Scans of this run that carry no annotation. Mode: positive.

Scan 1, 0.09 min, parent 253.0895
m/z | intensità %
59.0629 | 36
88.9350 | 2
114.9515 | 3
116.9681 | 56
134.9778 | 5
152.9869 | 1
195.0359 | 100
236.1791 | 1
253.0868 | 9

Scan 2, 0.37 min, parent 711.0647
m/z | intensità %
283.0324 | 22
285.0296 | 35
336.0325 | 52
338.0298 | 100
340.0273 | 36
389.0337 | 16
391.0303 | 48
393.0280 | 22
442.0312 | 16
444.0293 | 72
446.0268 | 48
497.0308 | 68
499.0261 | 69
605.0242 | 26

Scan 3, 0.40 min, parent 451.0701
m/z | intensità %
112.8962 | 59
114.8965 | 55
136.9414 | 67
202.9695 | 31
204.9683 | 79
270.8257 | 38
286.9318 | 42
286.9717 | 100
287.0724 | 40
292.8788 | 61
352.9447 | 61
368.8687 | 59
369.0231 | 59
390.9838 | 77

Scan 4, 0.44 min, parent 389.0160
m/z | intensità %
291.0389 | 11
307.0140 | 100
329.0711 | 3
389.0130 | 21

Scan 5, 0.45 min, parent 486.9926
m/z | intensità %
136.9396 | 1
291.0296 | 1
291.0443 | 2
306.0377 | 2
307.0127 | 100
389.0157 | 13
404.9828 | 4
486.9914 | 27

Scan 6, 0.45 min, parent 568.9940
m/z | intensità %
136.9377 | 2
291.0346 | 5
291.0515 | 2
300.9519 | 2
307.0124 | 100
338.9994 | 2
339.0985 | 3
373.0356 | 3
389.0179 | 16
404.9842 | 6
471.0178 | 34
486.9874 | 19
509.0606 | 2
568.9942 | 34

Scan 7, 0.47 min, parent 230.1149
m/z | intensità %
79.0568 | 2
83.0481 | 3
109.0669 | 14
129.0661 | 5
137.1030 | 11
170.0766 | 6
177.1276 | 16
185.0980 | 23
195.1357 | 5
195.1454 | 11
212.1623 | 3
213.1001 | 3
213.1583 | 31
230.1170 | 100

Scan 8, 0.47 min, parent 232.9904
m/z | intensità %
55.0602 | 1
69.0475 | 6
93.0704 | 3
116.0609 | 3
131.0902 | 1
151.1186 | 2
151.1301 | 5
157.0906 | 6
172.0826 | 4
186.0975 | 8
187.1039 | 14
187.1560 | 3
232.9934 | 100

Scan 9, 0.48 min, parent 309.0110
m/z | intensità %
59.0509 | 24
59.0637 | 64
116.9680 | 79
144.9259 | 100

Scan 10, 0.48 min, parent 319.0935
m/z | intensità %
94.9323 | 3
136.9431 | 4
138.9388 | 6
160.9016 | 3
176.8713 | 1
218.9388 | 5
301.0395 | 2
301.2232 | 2
319.0958 | 100

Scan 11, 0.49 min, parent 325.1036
m/z | intensità %
160.8980 | 4
325.1032 | 100

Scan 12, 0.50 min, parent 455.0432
m/z | intensità %
59.0606 | 1
69.0469 | 13
261.1107 | 100
261.1432 | 9
275.0617 | 6
285.2283 | 12

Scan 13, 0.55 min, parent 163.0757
m/z | intensità %
51.0266 | 7
53.0412 | 3
77.0403 | 60
80.0533 | 2
84.0813 | 5
102.9686 | 5
105.0348 | 100
106.0672 | 4
115.0573 | 2
117.0556 | 6
121.0697 | 2
130.0650 | 12
145.0630 | 5
163.0776 | 74

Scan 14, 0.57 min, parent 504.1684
m/z | intensità %
116.9701 | 11
118.0886 | 9
119.0863 | 1
134.9766 | 6
152.9856 | 2
195.0357 | 100
295.9868 | 8
310.1391 | 37
383.9718 | 5
401.9643 | 7
405.9434 | 10
443.9838 | 40
504.1687 | 30

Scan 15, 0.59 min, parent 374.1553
m/z | intensità %
78.0344 | 1
133.0776 | 1
148.0506 | 15
148.0868 | 3
149.0536 | 1
176.0815 | 30
177.0833 | 2
178.0865 | 1
239.1121 | 1
374.1564 | 100

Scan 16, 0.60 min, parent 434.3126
m/z | intensità %
59.0628 | 13
107.0862 | 3
108.0890 | 2
119.0858 | 39
120.0887 | 27
121.0920 | 6
135.0802 | 17
136.0837 | 12
137.0863 | 4
282.1416 | 6
283.1443 | 7
416.2159 | 4
417.2172 | 100
434.3109 | 70

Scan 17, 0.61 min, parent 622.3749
m/z | intensità %
119.0843 | 4
119.0952 | 4
135.0813 | 9
196.0424 | 4
207.1501 | 4
208.1300 | 8
219.1740 | 75
281.1350 | 8
310.1349 | 3
387.1870 | 11
404.2074 | 4
415.2139 | 33
432.2430 | 12
622.3743 | 100

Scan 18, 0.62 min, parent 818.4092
m/z | intensità %
105.0701 | 2
119.0852 | 12
135.0800 | 3
267.1218 | 2
281.1368 | 7
295.1176 | 1
387.1799 | 29
397.1984 | 1
404.2046 | 16
415.2097 | 100
432.2354 | 48
818.4028 | 21

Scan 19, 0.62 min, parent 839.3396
m/z | intensità %
425.1351 | 30
453.1665 | 100
839.3366 | 13

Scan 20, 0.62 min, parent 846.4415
m/z | intensità %
119.0857 | 12
135.0804 | 3
281.1378 | 7
295.1171 | 2
397.1980 | 2
415.2096 | 100
432.2363 | 42
846.4364 | 17

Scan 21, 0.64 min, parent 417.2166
m/z | intensità %
91.0544 | 3
117.0667 | 2
118.0769 | 2
119.0860 | 83
120.0893 | 50
121.0925 | 15
133.0653 | 2
134.0694 | 2
135.0800 | 6
136.0833 | 3
137.0875 | 3
283.1395 | 3
297.1270 | 3
417.2195 | 100

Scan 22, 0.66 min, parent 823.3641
m/z | intensità %
409.1627 | 34
437.1930 | 100
823.3671 | 18

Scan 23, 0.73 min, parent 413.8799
m/z | intensità %
119.0876 | 35
163.1162 | 10
232.9799 | 25
251.0004 | 16
267.1189 | 100
283.2301 | 14
285.1297 | 84
292.9953 | 10
293.0098 | 10
293.9987 | 10
323.1876 | 15
341.1926 | 87
397.0540 | 28
397.2526 | 65

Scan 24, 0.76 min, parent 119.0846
m/z | intensità %
50.0190 | 3
59.0650 | 3
60.0497 | 3
65.0402 | 10
77.0406 | 16
78.0486 | 9
79.0592 | 5
91.0563 | 42
93.0686 | 7
103.0569 | 17
104.0645 | 10
115.0563 | 12
117.0694 | 11
119.0865 | 100

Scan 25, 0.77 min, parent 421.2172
m/z | intensità %
119.0879 | 3
153.0742 | 10
195.0364 | 3
197.1160 | 1
256.9631 | 2
257.0019 | 4
275.0150 | 3
287.1473 | 22
300.9849 | 1
338.9770 | 3
376.2532 | 6
376.2772 | 4
403.3089 | 2
421.2216 | 100

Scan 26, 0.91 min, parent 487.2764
m/z | intensità %
59.0626 | 100
59.9116 | 8
73.0774 | 12
232.9876 | 6
416.3499 | 7
427.0150 | 62
427.1403 | 7
427.2186 | 8
427.2365 | 7
429.2422 | 7
431.0886 | 5
431.2644 | 9
445.0231 | 18
469.3542 | 12

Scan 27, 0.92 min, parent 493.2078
m/z | intensità %
59.0629 | 6
175.0132 | 7
195.0366 | 9
217.0217 | 6
331.1289 | 29
339.0381 | 7
377.0959 | 16
387.1863 | 19
395.1046 | 34
420.2386 | 8
433.1528 | 12
433.1755 | 8
451.1651 | 100
476.2946 | 15

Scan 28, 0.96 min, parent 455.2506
m/z | intensità %
59.0630 | 31
123.1175 | 1
261.1118 | 1
261.1221 | 1
384.3177 | 2
394.9130 | 1
394.9747 | 2
395.1954 | 2
402.3085 | 2
420.3118 | 2
420.3311 | 1
437.3666 | 1
453.6959 | 2
455.2542 | 100

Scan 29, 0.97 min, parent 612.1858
m/z | intensità %
117.0091 | 4
393.0826 | 1
407.0126 | 2
509.0852 | 4
539.0996 | 10
552.1805 | 2
565.1523 | 24
595.1635 | 100
612.1887 | 38

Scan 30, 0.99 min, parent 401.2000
m/z | intensità %
59.0630 | 51
119.0842 | 2
159.0799 | 2
214.9547 | 3
239.1312 | 2
240.1322 | 5
253.1382 | 4
289.0688 | 6
296.9557 | 10
338.9626 | 3
340.9731 | 4
344.1393 | 3
345.1402 | 2
401.1978 | 100

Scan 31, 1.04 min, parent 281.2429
m/z | intensità %
69.0736 | 54
95.0880 | 59
98.9768 | 93
100.9795 | 54
133.1030 | 61
158.9991 | 62
160.9989 | 100
202.0514 | 67
235.2371 | 69
245.2271 | 85
248.9898 | 62
253.2487 | 77
263.1925 | 97
263.2469 | 71

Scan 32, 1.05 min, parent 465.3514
m/z | intensità %
263.1213 | 23
305.2451 | 14
315.2292 | 24
338.9999 | 11
361.2332 | 12
385.2984 | 13
387.3394 | 11
397.1913 | 10
401.3427 | 16
405.1761 | 28
411.3289 | 33
429.3358 | 60
447.3503 | 70
465.3536 | 100

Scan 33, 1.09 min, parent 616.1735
m/z | intensità %
437.1833 | 1
498.1494 | 2
556.2745 | 3
557.1601 | 13
599.4364 | 2
616.1711 | 100

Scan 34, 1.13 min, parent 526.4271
m/z | intensità %
89.0602 | 5
133.0855 | 10
177.1093 | 9
189.1723 | 6
249.1787 | 16
267.1837 | 16
327.1952 | 39
365.1369 | 6
437.3532 | 13
468.3001 | 9
473.3594 | 7
491.3818 | 14
509.3903 | 24
526.4252 | 100

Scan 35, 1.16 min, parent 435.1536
m/z | intensità %
113.1372 | 2
193.0147 | 22
305.1364 | 26
314.9834 | 4
323.1463 | 8
374.9478 | 1
375.0027 | 4
389.3378 | 3
435.1556 | 100

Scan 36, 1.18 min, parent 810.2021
m/z | intensità %
119.0859 | 1
247.2107 | 1
263.1260 | 12
291.2270 | 2
397.1978 | 39
414.2327 | 3
557.1405 | 1
557.1627 | 1
616.1739 | 100
793.5156 | 3
793.5468 | 1
810.2000 | 78

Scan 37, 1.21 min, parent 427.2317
m/z | intensità %
59.0624 | 38
100.1146 | 3
101.1091 | 4
145.1040 | 2
149.0250 | 2
262.8971 | 2
324.3303 | 5
344.9825 | 2
409.3145 | 6
427.2330 | 100

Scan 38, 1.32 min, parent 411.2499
m/z | intensità %
57.0728 | 5
149.0207 | 10
150.0263 | 13
217.0178 | 44
232.2235 | 8
232.9842 | 11
250.9839 | 6
293.0115 | 9
358.2768 | 7
376.2919 | 7
376.3329 | 7
394.2274 | 17
394.2989 | 5
411.2491 | 100

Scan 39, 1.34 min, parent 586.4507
m/z | intensità %
89.0617 | 3
133.0834 | 7
177.1113 | 5
195.0345 | 1
221.1378 | 4
265.1666 | 1
309.1889 | 2
371.2182 | 3
392.3019 | 3
415.2499 | 21
415.2764 | 2
415.2926 | 2
569.4286 | 11
586.4482 | 100

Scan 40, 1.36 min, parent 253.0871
m/z | intensità %
59.0631 | 37
88.9374 | 4
114.9533 | 3
116.9681 | 66
134.9792 | 6
152.9905 | 2
195.0356 | 100
196.9928 | 1
253.0896 | 10

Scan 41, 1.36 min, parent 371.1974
m/z | intensità %
57.0777 | 4
59.0640 | 18
71.0518 | 4
116.9685 | 12
159.0205 | 27
195.0343 | 28
215.0831 | 6
268.2579 | 11
268.9456 | 3
292.9993 | 6
310.9909 | 7
311.0444 | 3
329.0008 | 7
371.1983 | 100

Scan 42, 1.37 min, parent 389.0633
m/z | intensità %
116.9683 | 30
134.9767 | 3
152.9888 | 2
195.0351 | 100
207.0334 | 2
223.0628 | 2
268.9558 | 2
281.0483 | 2
329.0014 | 2
371.0536 | 23
371.2932 | 1
389.0620 | 8

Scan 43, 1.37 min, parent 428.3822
m/z | intensità %
59.0630 | 36
166.1160 | 2
253.1081 | 5
263.1298 | 13
277.1417 | 34
411.2158 | 16
411.2716 | 13
428.3823 | 100

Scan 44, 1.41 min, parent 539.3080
m/z | intensità %
104.1068 | 16
184.0717 | 7
345.2593 | 6
486.4011 | 9
499.2039 | 11
502.3147 | 13
502.3448 | 4
503.4097 | 13
504.4141 | 5
509.7820 | 10
521.4203 | 27
521.4382 | 6
522.1062 | 7
539.3098 | 100

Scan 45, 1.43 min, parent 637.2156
m/z | intensità %
59.0628 | 13
89.0629 | 2
134.0945 | 3
249.2107 | 1
292.2399 | 1
293.2384 | 3
336.2674 | 1
520.3405 | 2
540.3215 | 3
577.3615 | 7
619.4102 | 2
620.3924 | 3
620.4253 | 4
637.2178 | 100

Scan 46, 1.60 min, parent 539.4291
m/z | intensità %
223.1720 | 6
343.2631 | 6
345.2807 | 6
379.2850 | 9
391.3535 | 18
405.3700 | 6
407.3187 | 6
467.3802 | 6
485.3963 | 12
486.3937 | 5
503.4053 | 45
504.4124 | 16
521.4193 | 100
539.4315 | 45

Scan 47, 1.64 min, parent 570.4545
m/z | intensità %
86.0983 | 5
104.1074 | 30
133.0863 | 10
177.1095 | 9
184.0725 | 100
327.1978 | 6
371.2253 | 20
376.2523 | 10
496.3361 | 5
511.2663 | 12
552.3452 | 41
553.4174 | 20
568.4999 | 4
570.4574 | 79

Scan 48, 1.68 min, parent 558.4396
m/z | intensità %
89.0617 | 3
133.0863 | 6
134.0883 | 3
371.2180 | 4
371.2344 | 4
372.2313 | 14
373.2303 | 22
500.3501 | 5
505.4165 | 10
518.3221 | 3
519.3237 | 3
523.4300 | 20
541.4284 | 19
558.4459 | 100

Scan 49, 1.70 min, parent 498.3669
m/z | intensità %
86.0982 | 6
104.1076 | 24
105.1107 | 11
124.9993 | 9
184.0732 | 100
185.0765 | 49
186.0769 | 35
315.2730 | 4
421.2579 | 4
478.3307 | 5
480.3357 | 71
496.7665 | 3

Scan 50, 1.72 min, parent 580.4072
m/z | intensità %
86.0944 | 1
124.9975 | 1
149.0952 | 2
184.0737 | 41
504.3517 | 4
520.6794 | 1
522.3530 | 100
531.2744 | 10
545.4357 | 2

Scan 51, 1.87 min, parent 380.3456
m/z | intensità %
89.0611 | 19
107.0705 | 2
133.0859 | 20
151.0961 | 4
177.1117 | 7
195.1227 | 100
363.3095 | 62

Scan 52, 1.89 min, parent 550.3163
m/z | intensità %
119.0865 | 39
129.0537 | 8
133.0632 | 10
135.0764 | 6
135.0850 | 2
184.0737 | 56
195.0332 | 6
235.1432 | 3
237.1618 | 28
279.1219 | 8
309.1355 | 12
399.2186 | 3
533.2897 | 100
533.3214 | 4

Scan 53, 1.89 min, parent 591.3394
m/z | intensità %
59.0628 | 11
195.0332 | 4
427.0031 | 3
463.3429 | 3
531.1987 | 2
531.3149 | 2
533.3206 | 3
533.3490 | 27
549.3562 | 1
555.4347 | 3
573.4656 | 3
574.3781 | 1
574.4440 | 2
591.3417 | 100

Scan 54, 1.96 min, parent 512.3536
m/z | intensità %
89.0593 | 2
104.1093 | 3
133.0842 | 3
184.0734 | 27
185.0768 | 14
186.0765 | 9
327.2017 | 6
431.3813 | 3
441.3733 | 4
459.3824 | 5
477.3937 | 11
494.3434 | 8
495.3985 | 13
512.3586 | 100

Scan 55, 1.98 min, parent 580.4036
m/z | intensità %
104.1089 | 3
184.0729 | 16
457.2052 | 1
504.3441 | 7
522.3558 | 100
545.4089 | 2
580.4028 | 15

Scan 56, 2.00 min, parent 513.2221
m/z | intensità %
116.9660 | 2
133.0927 | 2
148.8862 | 2
184.0741 | 9
185.0757 | 7
186.0754 | 7
195.0364 | 9
232.9832 | 17
250.9909 | 5
263.1651 | 2
319.1830 | 2
319.1979 | 12
495.3326 | 4
513.2227 | 100

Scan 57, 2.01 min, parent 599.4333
m/z | intensità %
59.0630 | 5
318.1683 | 1
319.1944 | 100
337.2034 | 12
435.1663 | 1
581.4531 | 3
599.4356 | 51

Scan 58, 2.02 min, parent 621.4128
m/z | intensità %
184.0738 | 4
319.1939 | 5
324.9085 | 3
341.1939 | 2
427.0055 | 1
435.1993 | 1
517.1723 | 5
522.3434 | 4
522.3748 | 2
561.2970 | 3
561.3849 | 2
563.4199 | 6
603.0112 | 2
621.4147 | 100

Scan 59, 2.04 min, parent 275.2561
m/z | intensità %
85.1029 | 24
98.9775 | 42
107.0715 | 40
118.9229 | 32
120.0890 | 28
125.0007 | 29
154.9297 | 24
184.0749 | 44
214.9502 | 71
217.0191 | 66
256.9567 | 31
256.9695 | 31
257.1875 | 62
275.2557 | 100

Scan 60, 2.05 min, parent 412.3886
m/z | intensità %
59.0636 | 81
100.1202 | 3
115.0750 | 2
149.0274 | 3
179.1093 | 2
217.0151 | 16
218.0188 | 11
218.0301 | 4
232.9808 | 10
292.9998 | 5
293.0200 | 6
394.2921 | 5
395.3072 | 12
412.3889 | 100

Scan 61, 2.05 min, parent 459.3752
m/z | intensità %
59.0634 | 50
195.0386 | 14
319.1954 | 7
338.9736 | 7
401.1936 | 4
459.3748 | 100

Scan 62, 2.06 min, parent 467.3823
m/z | intensità %
59.0622 | 39
274.2581 | 3
279.2254 | 12
298.2566 | 2
316.2320 | 2
390.3375 | 7
403.3690 | 4
404.3616 | 44
414.3452 | 30
431.3440 | 4
432.3494 | 23
432.3744 | 8
450.3678 | 24
467.3839 | 100

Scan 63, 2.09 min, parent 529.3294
m/z | intensità %
104.1091 | 8
178.1186 | 3
184.0718 | 2
309.2175 | 3
327.2856 | 4
329.2073 | 7
330.2155 | 3
335.1211 | 2
463.2248 | 3
470.2666 | 2
492.3454 | 12
499.7902 | 13
499.8086 | 3
529.3294 | 100

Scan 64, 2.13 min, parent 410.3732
m/z | intensità %
57.0747 | 1
59.0630 | 48
149.0240 | 20
165.0864 | 1
166.0926 | 1
261.1484 | 1
261.1610 | 1
279.1550 | 1
352.3318 | 1
374.3094 | 1
393.2238 | 9
393.3120 | 2
393.3252 | 2
410.3725 | 100

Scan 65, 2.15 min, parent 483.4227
m/z | intensità %
89.0611 | 20
90.0650 | 5
104.1081 | 2
133.0860 | 28
134.0892 | 10
177.1117 | 14
178.1153 | 7
195.1216 | 3
221.1420 | 2
239.1506 | 4
240.1521 | 3
283.1750 | 100
284.1782 | 100
466.3798 | 53

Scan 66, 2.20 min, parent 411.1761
m/z | intensità %
59.0624 | 75
60.0659 | 11
71.0897 | 6
105.0742 | 12
133.0632 | 91
149.0216 | 59
150.0255 | 3
217.0176 | 100
232.9879 | 11
261.1317 | 4
304.7028 | 13
351.2874 | 5

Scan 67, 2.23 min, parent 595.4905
m/z | intensità %
263.2376 | 8
316.2034 | 6
327.1789 | 7
391.3507 | 21
405.3737 | 31
535.2923 | 11
541.4618 | 11
542.4491 | 8
559.4675 | 53
560.4794 | 48
577.4759 | 100
577.5021 | 24
578.4659 | 9
595.4846 | 89

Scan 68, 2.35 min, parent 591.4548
m/z | intensità %
59.0630 | 24
289.1490 | 2
339.2491 | 7
355.2818 | 8
490.2172 | 2
531.1704 | 2
531.3303 | 3
533.3509 | 10
538.4396 | 1
556.4390 | 7
573.4393 | 4
574.4582 | 4
589.4623 | 3
591.4583 | 100

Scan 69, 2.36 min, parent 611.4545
m/z | intensità %
279.2316 | 6
280.2346 | 5
295.1939 | 100
313.2035 | 24
354.2356 | 3
355.2197 | 11
373.2299 | 3
404.3592 | 3
551.4333 | 85
558.4576 | 13
569.4396 | 5
576.4684 | 22
594.4775 | 15
611.4566 | 29

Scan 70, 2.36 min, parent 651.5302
m/z | intensità %
59.0620 | 12
184.0724 | 27
185.0746 | 5
232.9855 | 2
295.2006 | 2
354.2329 | 2
395.0739 | 2
457.3169 | 6
489.2193 | 7
531.2504 | 4
547.2807 | 4
593.4871 | 4
607.3931 | 8
651.5219 | 100

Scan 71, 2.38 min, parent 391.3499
m/z | intensità %
59.0636 | 68
116.9696 | 7
149.0232 | 75
167.0290 | 8
195.0376 | 17
196.0430 | 6
197.0425 | 12
279.1635 | 7
295.1901 | 8
356.2599 | 2
359.1967 | 3
373.0664 | 7
373.2936 | 10
391.3504 | 100

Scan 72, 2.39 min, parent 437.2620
m/z | intensità %
59.0624 | 19
256.9666 | 7
295.1948 | 42
313.2004 | 13
355.2144 | 5
355.2948 | 4
357.3016 | 6
373.2144 | 4
377.1975 | 100
395.1989 | 15
395.2175 | 6
402.2791 | 5
420.2957 | 9
437.2599 | 17

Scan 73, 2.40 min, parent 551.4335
m/z | intensità %
59.0631 | 6
119.0861 | 29
120.0902 | 13
133.0657 | 7
237.1656 | 9
238.1703 | 9
279.1194 | 6
295.1949 | 62
313.2089 | 22
357.2868 | 11
414.2033 | 7
491.2297 | 6
534.2875 | 100
551.4361 | 59

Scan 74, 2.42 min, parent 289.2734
m/z | intensità %
57.0746 | 7
89.0629 | 38
95.0899 | 6
107.0717 | 57
140.9853 | 12
228.9460 | 20
254.2171 | 16
272.1663 | 32
289.2703 | 100

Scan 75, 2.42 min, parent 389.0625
m/z | intensità %
116.9684 | 29
134.9784 | 4
152.9897 | 2
195.0357 | 100
329.0088 | 1
371.0540 | 22
389.0640 | 7

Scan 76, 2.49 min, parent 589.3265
m/z | intensità %
59.0636 | 13
395.0712 | 1
531.2742 | 1
546.3500 | 1
547.3508 | 1
572.4896 | 1
587.4529 | 1
589.3230 | 100

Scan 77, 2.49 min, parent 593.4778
m/z | intensità %
59.0635 | 5
195.0375 | 7
279.2320 | 10
389.3474 | 5
399.2419 | 5
403.3559 | 9
404.3619 | 7
462.3763 | 4
540.4546 | 8
557.4532 | 16
558.4609 | 53
575.4611 | 41
576.4725 | 16
593.4711 | 100

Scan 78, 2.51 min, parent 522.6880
m/z | intensità %
59.0604 | 4
86.0964 | 8
104.1095 | 29
184.0760 | 100
217.1994 | 7
238.9899 | 7
239.0062 | 4
328.3076 | 12
403.2185 | 14
504.3317 | 67
504.4005 | 21

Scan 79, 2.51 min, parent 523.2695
m/z | intensità %
59.0616 | 23
104.1091 | 4
184.0690 | 3
403.2140 | 98
421.2368 | 5
463.2289 | 21
463.2589 | 3
479.2466 | 11
505.3446 | 6
505.4155 | 36
523.2760 | 100

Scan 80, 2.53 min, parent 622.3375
m/z | intensità %
104.1075 | 4
162.9475 | 2
184.0735 | 4
323.2219 | 1
428.2976 | 3
447.2133 | 5
459.2211 | 4
477.2441 | 1
503.2425 | 1
506.2749 | 2
506.2932 | 6
562.3167 | 10
604.0201 | 2
622.3358 | 100

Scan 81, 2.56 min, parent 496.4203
m/z | intensità %
89.0607 | 11
133.0854 | 19
177.1124 | 10
184.0723 | 3
195.1214 | 2
221.1379 | 1
239.1495 | 3
283.1742 | 81
479.3898 | 22
496.4169 | 100

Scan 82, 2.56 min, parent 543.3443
m/z | intensità %
104.1075 | 17
162.9470 | 3
321.2081 | 3
321.2340 | 12
329.2102 | 4
341.3118 | 6
459.2023 | 5
501.3604 | 4
503.2605 | 4
506.2791 | 7
506.3604 | 24
507.3658 | 7
513.8060 | 11
543.3393 | 100

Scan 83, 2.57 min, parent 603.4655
m/z | intensità %
321.2095 | 100
321.3570 | 1
339.2185 | 17
603.4615 | 74

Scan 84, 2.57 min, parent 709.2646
m/z | intensità %
146.8760 | 1
232.9807 | 5
324.9055 | 10
342.9151 | 2
366.9472 | 2
427.0100 | 82
445.0238 | 13
515.2490 | 2
515.3235 | 2
546.3560 | 2
651.4183 | 1
709.2650 | 100

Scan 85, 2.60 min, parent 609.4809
m/z | intensità %
184.0692 | 1
195.0359 | 4
279.2315 | 2
327.2271 | 100
415.2074 | 29
489.2364 | 4
546.4587 | 2
549.1948 | 2
551.3866 | 2
551.4042 | 3
574.4492 | 5
592.3538 | 2
592.4616 | 4
592.4777 | 2

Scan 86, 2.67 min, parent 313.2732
m/z | intensità %
57.0733 | 5
59.0633 | 3
69.0706 | 1
71.0904 | 3
81.0719 | 3
91.0563 | 26
95.0898 | 4
119.0896 | 4
149.0217 | 32
205.0895 | 16
211.1469 | 2
239.2356 | 4
257.2437 | 4
313.2751 | 100

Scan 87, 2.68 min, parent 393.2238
m/z | intensità %
59.0631 | 10
71.0884 | 16
149.0257 | 100
150.0257 | 5
167.0347 | 39
195.0345 | 21
196.1262 | 24
232.9857 | 20
376.2564 | 33

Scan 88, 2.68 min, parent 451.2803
m/z | intensità %
59.0630 | 82
169.0264 | 9
391.2042 | 13
391.2178 | 60
405.3769 | 27
409.2307 | 54
415.3345 | 27
416.3619 | 27
433.3675 | 28
451.2753 | 100

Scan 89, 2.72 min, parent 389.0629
m/z | intensità %
114.9535 | 1
116.9687 | 29
134.9778 | 3
152.9910 | 3
195.0361 | 100
329.0036 | 2
371.0536 | 20
389.0613 | 4

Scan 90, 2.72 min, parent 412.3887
m/z | intensità %
59.0630 | 56
195.0356 | 3
217.0185 | 12
218.0251 | 4
250.9974 | 6
279.2259 | 3
292.9968 | 3
293.0167 | 5
311.0231 | 2
352.0398 | 7
353.2628 | 28
353.2847 | 2
377.3425 | 4
412.3927 | 100

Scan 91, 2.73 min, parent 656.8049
m/z | intensità %
337.0234 | 3
338.0265 | 2
525.1805 | 4
526.1770 | 6
527.1815 | 8
581.2369 | 12
582.2455 | 11
583.2433 | 42
584.2500 | 4
637.3017 | 34
639.3080 | 100
640.3121 | 12
654.3317 | 5
656.8088 | 5

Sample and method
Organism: Homo sapiens
Sample: clinical group: bipolar disorder (type I); method: positive mode QTOF; material: fasted plasma
Project: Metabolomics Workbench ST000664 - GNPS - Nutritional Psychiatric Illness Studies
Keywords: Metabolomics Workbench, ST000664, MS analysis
